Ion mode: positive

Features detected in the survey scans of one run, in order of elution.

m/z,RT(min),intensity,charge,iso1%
839.159,4.85,3.1e1,-,-
1625.317,4.85,5.1e1,1,60
1602.404,4.85,4.4e1,-,-
1571.385,4.86,6.6e1,-,-
763.167,4.86,5.1e1,-,-
743.717,4.86,3.7e1,-,-
1511.374,4.86,3.4e1,-,-
195.064,4.86,3.4e1,-,-
834.195,4.86,2.1e1,-,-
1541.390,4.87,6.5e1,1,70
1595.311,4.87,5.6e1,1,63
339.083,4.87,1.5e1,-,-
827.123,4.88,5.2e1,-,-
829.121,4.88,1.4e1,-,-
797.650,4.89,3.9e1,2,102
413.061,4.89,3.3e1,-,-
785.176,4.89,3.2e1,-,-
649.075,4.89,2.8e1,-,-
787.196,4.89,2.1e1,1,54
607.157,4.92,1.9e1,-,-
111.979,4.92,1.8e1,-,-
169.971,4.92,1.3e1,-,-
514.118,4.94,1.4e1,-,-
207.061,4.95,7.0e1,-,-
678.178,4.95,2.8e1,-,-
111.015,4.96,4.3e1,-,-
718.182,4.96,1.5e1,-,-
186.954,4.97,3.7e1,-,-
624.264,4.97,3.6e1,-,-
355.112,4.98,3.5e1,-,-
273.160,4.98,2.1e1,-,-
182.189,5.00,4.4e1,-,-
117.933,5.00,1.2e1,-,-
145.925,5.01,1.6e1,-,-
100.506,5.01,1.2e1,-,-
128.950,5.02,6.4e1,-,-
510.225,5.02,5.8e1,-,-
531.151,5.02,1.9e1,-,-
110.014,5.02,1.7e1,-,-
701.159,5.04,5.8e1,-,-
661.153,5.04,5.6e1,-,-
738.092,5.04,4.9e1,-,-
565.151,5.04,4.7e1,-,-
493.122,5.04,3.4e1,-,-
801.219,5.04,3.4e1,-,-
625.225,5.04,2.4e1,-,-
693.086,5.04,1.6e1,-,-
708.057,5.04,1.2e1,-,-
331.079,5.05,4.2e1,-,-
111.016,5.05,4.1e1,-,-
540.228,5.05,2.1e1,-,-
734.104,5.05,2.0e1,-,-
655.166,5.07,6.0e1,-,-
130.963,5.08,6.1e1,-,-
169.971,5.08,1.4e1,-,-
509.121,5.09,4.7e1,-,-
112.011,5.11,2.2e1,-,-
478.103,5.12,2.7e1,-,-
127.037,5.12,2.7e1,-,-
145.046,5.12,2.1e1,-,-
351.066,5.12,2.7e1,-,-
163.058,5.12,2.1e1,-,-
177.047,5.12,2.0e1,-,-
425.189,5.12,1.6e1,-,-
115.965,5.12,1.5e1,-,-
182.972,5.12,1.2e1,-,-
141.959,5.14,3.3e1,-,-
111.979,5.14,2.0e1,-,-
191.142,5.15,1.4e1,-,-
157.999,5.16,1.4e1,-,-
594.258,5.17,6.3e1,-,-
115.963,5.17,1.8e1,-,-
799.155,5.18,4.5e1,-,-
110.015,5.18,1.2e1,-,-
655.166,5.20,4.5e1,-,-
601.163,5.20,2.8e1,-,-
110.018,5.22,1.2e1,-,-
114.966,5.23,1.4e1,-,-
786.186,5.23,1.9e1,-,-
263.973,5.24,2.9e1,-,-
123.040,5.24,2.9e1,-,-
401.153,5.25,2.6e1,-,-
867.208,5.26,1.3e1,-,-
891.171,5.27,3.7e1,-,-
149.019,5.27,2.2e1,-,-
163.034,5.27,1.9e1,-,-
171.987,5.28,1.2e1,-,-
633.070,5.29,3.4e1,-,-
332.084,5.29,3.5e1,-,-
829.159,5.31,5.5e1,-,-
525.121,5.31,5.3e1,-,-
758.181,5.31,4.1e1,-,-
589.068,5.32,2.7e1,-,-
565.139,5.33,2.3e1,-,-
301.067,5.34,4.5e1,-,-
351.065,5.34,4.0e1,-,-
133.096,5.35,4.3e1,-,-
209.151,5.35,2.5e1,-,-
763.360,5.35,1.1e1,-,-
191.140,5.36,5.9e1,-,-
195.137,5.36,5.0e1,-,-
157.997,5.38,2.1e1,-,-
145.930,5.39,1.3e1,-,-
156.963,5.39,1.3e1,-,-
835.243,5.40,6.8e1,-,-
520.222,5.41,2.9e1,-,-
111.014,5.42,4.3e1,-,-
112.013,5.44,2.5e1,-,-
115.962,5.44,1.8e1,-,-
113.962,5.45,6.3e1,-,-
128.951,5.45,6.0e1,-,-
685.160,5.46,3.0e1,-,-
741.176,5.46,2.3e1,-,-
660.180,5.47,3.6e1,1,17
491.109,5.48,3.1e1,-,-
392.256,5.48,1.7e1,-,-
159.960,5.48,1.3e1,-,-
130.965,5.50,5.5e1,-,-
110.015,5.50,1.8e1,-,-
113.964,5.51,5.8e1,-,-
746.188,5.52,3.2e1,-,-
830.172,5.52,1.7e1,-,-
111.984,5.53,2.1e1,-,-
641.163,5.53,1.5e1,-,-
671.177,5.54,5.3e1,-,-
714.189,5.54,5.1e1,-,-
711.187,5.54,4.2e1,1,36
514.130,5.54,3.0e1,-,-
157.999,5.56,1.4e1,-,-
557.155,5.57,4.3e1,-,-
169.974,5.57,1.3e1,-,-
186.954,5.58,4.5e1,-,-
115.963,5.61,1.6e1,-,-
100.508,5.63,1.4e1,-,-
660.199,5.65,4.8e1,-,-
661.189,5.65,1.7e1,-,-
112.959,5.66,1.5e1,-,-
420.161,5.66,1.4e1,-,-
437.153,5.67,3.5e1,-,-
419.149,5.67,3.2e1,-,-
637.156,5.71,1.5e1,-,-
671.195,5.71,1.5e1,-,-
171.993,5.71,1.2e1,-,-
742.181,5.72,5.4e1,-,-
494.120,5.72,2.6e1,-,-
423.162,5.72,1.7e1,-,-
789.179,5.72,1.9e1,-,-
285.166,5.74,3.0e1,-,-
139.986,5.74,1.4e1,-,-
229.135,5.75,2.2e1,-,-
656.175,5.75,1.4e1,-,-
493.123,5.76,4.6e1,-,-
186.956,5.76,4.3e1,-,-
461.186,5.76,2.6e1,-,-
655.154,5.76,2.5e1,-,-
492.122,5.76,1.6e1,-,-
112.014,5.78,2.6e1,-,-
114.969,5.78,1.3e1,-,-
413.033,5.78,2.0e1,-,-
130.964,5.80,5.8e1,-,-
112.955,5.81,1.2e1,-,-
111.016,5.83,5.8e1,-,-
754.238,5.83,3.4e1,-,-
832.207,5.83,1.3e1,-,-
759.196,5.83,6.1e1,-,-
719.208,5.83,3.5e1,-,-
1123.136,5.83,2.5e1,-,-
468.225,5.84,6.1e1,-,-
556.141,5.84,1.3e1,-,-
169.980,5.85,1.7e1,-,-
241.885,5.85,1.2e1,-,-
141.957,5.86,5.6e1,-,-
139.036,5.90,5.6e1,-,-
233.979,5.90,3.4e1,-,-
121.027,5.90,3.0e1,-,-
237.951,5.91,6.3e1,-,-
515.241,5.91,2.5e1,-,-
689.198,5.94,3.5e1,-,-
358.135,5.94,3.1e1,1,23
115.958,6.00,1.5e1,-,-
111.017,6.00,5.1e1,-,-
156.962,6.00,1.4e1,-,-
111.983,6.02,2.3e1,-,-
112.956,6.05,1.5e1,-,-
130.965,6.05,7.1e1,-,-
186.956,6.05,4.9e1,-,-
632.147,6.06,1.3e1,-,-
776.195,6.07,2.7e1,-,-
141.956,6.11,4.1e1,-,-
711.175,6.11,2.7e1,-,-
527.147,6.11,2.7e1,-,-
114.967,6.11,1.6e1,-,-
154.985,6.11,1.5e1,-,-
829.262,6.11,1.5e1,-,-
169.974,6.12,1.7e1,-,-
629.120,6.13,6.3e1,-,-
115.966,6.15,2.0e1,-,-
171.998,6.15,1.3e1,-,-
186.956,6.18,5.8e1,-,-
111.983,6.18,2.3e1,-,-
154.984,6.18,1.7e1,-,-
115.962,6.19,2.2e1,-,-
110.016,6.21,2.1e1,-,-
112.013,6.22,3.0e1,-,-
342.308,6.23,6.3e1,-,-
112.953,6.24,1.4e1,-,-
139.980,6.25,1.5e1,-,-
100.506,6.25,1.5e1,-,-
115.965,6.26,1.8e1,-,-
114.969,6.28,1.4e1,-,-
509.130,6.29,2.4e1,-,-
394.249,6.31,1.4e1,-,-
179.141,6.32,6.6e1,-,-
161.128,6.32,4.2e1,-,-
100.509,6.32,1.6e1,-,-
257.221,6.33,1.5e1,-,-
613.154,6.33,3.5e1,-,-
117.932,6.34,1.3e1,-,-
169.975,6.35,2.1e1,-,-
475.118,6.36,1.3e1,-,-
478.138,6.37,5.2e1,1,33
139.986,6.37,1.5e1,-,-
177.054,6.39,4.8e1,-,-
556.143,6.40,5.8e1,-,-
760.191,6.40,2.5e1,-,-
833.150,6.40,2.2e1,-,-
255.204,6.40,2.1e1,-,-
807.688,6.41,2.0e1,-,-
145.927,6.41,1.7e1,-,-
778.215,6.42,6.3e1,-,-
113.964,6.44,5.8e1,-,-
112.959,6.46,1.6e1,-,-
241.884,6.46,1.4e1,-,-
729.204,6.47,3.2e1,-,-
169.977,6.47,1.8e1,-,-
110.017,6.50,2.0e1,-,-
141.957,6.54,5.0e1,-,-
699.175,6.54,2.7e1,-,-
115.963,6.54,2.0e1,-,-
130.964,6.56,6.9e1,-,-
100.504,6.56,2.1e1,-,-
186.955,6.58,6.0e1,-,-
113.964,6.60,6.6e1,-,-
145.929,6.60,1.7e1,-,-
117.952,6.60,1.5e1,-,-
154.993,6.60,1.3e1,-,-
113.962,6.60,7.2e1,-,-
315.226,6.61,4.3e1,-,-
111.983,6.61,2.4e1,-,-
100.508,6.61,2.0e1,-,-
186.951,6.62,5.3e1,1,11
110.015,6.63,2.5e1,-,-
115.963,6.64,1.9e1,-,-
111.979,6.65,2.4e1,-,-
158.000,6.65,1.9e1,-,-
141.954,6.67,4.2e1,-,-
100.507,6.71,2.2e1,-,-
317.244,6.71,1.2e1,-,-
111.984,6.71,2.5e1,-,-
128.950,6.72,6.9e1,-,-
158.004,6.73,1.3e1,-,-
114.971,6.74,1.9e1,-,-
839.262,6.75,1.1e1,-,-
171.991,6.77,1.6e1,-,-
145.931,6.78,2.1e1,-,-
241.878,6.78,1.2e1,-,-
112.953,6.81,1.8e1,-,-
141.958,6.83,5.0e1,-,-
145.926,6.84,1.8e1,-,-
114.970,6.86,1.6e1,-,-
110.013,6.87,1.8e1,-,-
158.002,6.87,1.6e1,-,-
599.157,6.88,1.5e1,-,-
112.013,6.93,3.4e1,-,-
271.057,6.96,2.2e1,-,-
100.505,6.96,1.8e1,-,-
114.967,6.96,1.8e1,-,-
130.004,6.97,1.1e1,-,-
285.168,6.98,2.5e1,-,-
115.963,6.98,2.4e1,-,-
557.161,6.98,3.2e1,-,-
599.299,6.99,4.5e1,-,-
497.130,7.00,4.8e1,-,-
145.926,7.00,2.1e1,-,-
110.016,7.03,2.0e1,-,-
156.968,7.03,1.6e1,-,-
126.953,7.03,1.1e1,-,-
112.016,7.04,2.8e1,-,-
429.992,7.08,4.1e1,-,-
100.506,7.11,1.6e1,-,-
184.966,7.11,1.5e1,-,-
171.989,7.11,1.3e1,-,-
115.966,7.12,1.6e1,-,-
775.251,7.14,1.2e1,-,-
257.187,7.15,5.5e1,-,-
346.252,7.15,4.4e1,-,-
213.147,7.15,3.5e1,-,-
681.412,7.15,3.1e1,-,-
603.407,7.15,2.7e1,-,-
135.115,7.15,2.2e1,-,-
133.100,7.15,1.9e1,-,-
149.126,7.15,6.3e1,-,-
307.081,7.15,5.2e1,-,-
159.112,7.15,3.9e1,-,-
311.220,7.15,3.9e1,-,-
177.126,7.15,3.8e1,-,-
235.164,7.15,3.5e1,-,-
692.346,7.15,2.9e1,-,-
1095.463,7.15,1.1e1,-,-
360.264,7.16,6.1e1,-,-
149.131,7.16,6.1e1,-,-
708.356,7.16,3.4e1,-,-
171.103,7.17,1.5e1,-,-
257.183,7.18,4.5e1,-,-
497.134,7.19,3.9e1,-,-
308.087,7.20,1.4e1,-,-
145.927,7.20,1.6e1,-,-
141.958,7.26,4.3e1,-,-
112.955,7.29,1.8e1,-,-
549.130,7.29,1.7e1,-,-
115.963,7.30,2.2e1,-,-
111.982,7.31,2.7e1,-,-
186.955,7.34,6.4e1,-,-
126.960,7.35,1.3e1,-,-
145.931,7.37,2.1e1,-,-
139.983,7.37,1.8e1,-,-
226.175,7.37,1.7e1,-,-
111.984,7.37,2.2e1,-,-
159.964,7.37,1.8e1,-,-
143.957,7.37,1.5e1,-,-
184.972,7.39,1.3e1,-,-
142.974,7.39,1.3e1,-,-
401.175,7.41,1.8e1,-,-
169.974,7.42,2.1e1,-,-
159.959,7.43,1.8e1,-,-
154.984,7.43,1.7e1,-,-
128.950,7.45,6.6e1,-,-
141.957,7.46,4.6e1,-,-
112.014,7.49,3.9e1,-,-
165.125,7.50,7.1e1,1,13
323.073,7.50,5.2e1,-,-
115.964,7.50,2.8e1,-,-
285.058,7.50,2.3e1,-,-
112.957,7.50,1.4e1,-,-
147.112,7.51,4.9e1,-,-
211.128,7.51,1.8e1,-,-
510.185,7.51,1.8e1,-,-
111.518,7.51,1.4e1,-,-
157.994,7.51,1.3e1,-,-
112.953,7.52,1.9e1,-,-
111.976,7.53,2.8e1,-,-
171.098,7.55,1.6e1,-,-
719.392,7.56,6.7e1,-,-
177.122,7.57,6.6e1,-,-
507.363,7.57,6.0e1,-,-
718.390,7.57,5.9e1,-,-
362.286,7.57,5.9e1,-,-
348.267,7.57,4.5e1,-,-
135.112,7.57,4.2e1,-,-
1100.534,7.57,2.1e1,-,-
607.454,7.57,1.8e1,-,-
696.373,7.57,1.5e1,-,-
125.091,7.57,1.4e1,-,-
880.268,7.57,1.3e1,-,-
145.923,7.57,1.3e1,-,-
213.142,7.58,6.2e1,-,-
369.189,7.58,4.8e1,-,-
238.059,7.58,2.1e1,-,-
768.304,7.58,1.5e1,-,-
268.058,7.58,1.5e1,-,-
724.366,7.58,1.1e1,-,-
159.112,7.59,4.8e1,-,-
389.161,7.59,3.2e1,-,-
308.087,7.59,3.0e1,-,-
171.103,7.59,2.4e1,-,-
384.160,7.59,1.8e1,-,-
323.077,7.59,3.0e1,-,-
481.313,7.59,2.8e1,-,-
115.962,7.59,1.8e1,-,-
241.882,7.59,1.2e1,-,-
257.228,7.59,1.2e1,-,-
112.014,7.61,3.1e1,-,-
150.135,7.62,1.2e1,-,-
363.285,7.62,1.2e1,-,-
269.172,7.63,2.5e1,-,-
159.966,7.63,1.2e1,-,-
301.240,7.64,1.5e1,-,-
169.974,7.64,1.5e1,-,-
401.208,7.64,1.2e1,-,-
885.249,7.64,1.9e1,-,-
135.115,7.66,5.1e1,-,-
602.316,7.66,3.9e1,-,-
167.143,7.66,3.0e1,-,-
162.134,7.67,5.7e1,-,-
133.099,7.67,4.7e1,-,-
268.076,7.67,4.6e1,-,-
480.225,7.67,4.1e1,-,-
137.128,7.67,3.7e1,-,-
121.101,7.67,3.5e1,-,-
596.295,7.67,2.8e1,-,-
